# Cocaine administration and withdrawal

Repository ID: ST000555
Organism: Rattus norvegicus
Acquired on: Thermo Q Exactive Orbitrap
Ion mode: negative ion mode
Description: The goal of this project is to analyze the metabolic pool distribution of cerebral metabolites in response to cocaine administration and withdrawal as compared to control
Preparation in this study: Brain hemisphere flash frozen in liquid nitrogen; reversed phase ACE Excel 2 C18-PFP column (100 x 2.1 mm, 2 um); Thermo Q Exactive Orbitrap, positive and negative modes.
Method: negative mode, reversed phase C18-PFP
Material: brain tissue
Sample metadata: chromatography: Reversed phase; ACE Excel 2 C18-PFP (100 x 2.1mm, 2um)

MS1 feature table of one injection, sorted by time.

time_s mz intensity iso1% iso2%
297 250.3 1.7e4 - -
297 335.3 1.4e4 - -
297 487.3 7.4e3 - -
297 488.2 7.3e3 - -
297 421.4 6.2e3 - -
297 253.2 2.0e4 19 -
297 265.2 1.4e4 - -
297 167.0 1.3e4 - -
297 309.2 1.2e4 - -
298 319.4 1.1e4 - -
298 207.1 9.9e3 - -
298 491.3 9.0e3 - -
298 327.3 8.0e3 - -
298 339.3 2.0e4 - -
298 399.2 1.7e4 - -
298 301.2 1.1e4 - -
298 457.3 1.1e4 - -
298 401.3 7.9e3 - -
298 358.1 7.5e3 - -
298 765.5 6.3e3 - -
298 449.2 3.8e4 27 -
298 313.3 1.5e4 - -
298 203.1 9.2e3 - -
298 389.3 8.7e3 - -
298 454.3 7.7e3 - -
298 382.2 7.6e3 - -
299 400.4 1.7e4 - -
299 474.6 1.3e4 - -
299 475.2 1.2e4 42 -
299 356.9 9.2e3 - -
299 583.4 8.7e3 45 -
299 369.2 8.0e3 - -
299 344.3 7.9e3 - -
299 604.3 6.9e3 - -
299 602.9 6.8e3 - -
299 879.0 6.5e3 43 -
299 372.3 6.4e3 - -
299 625.2 6.2e3 - -
299 903.8 5.7e3 - -
299 497.2 3.5e4 47 -
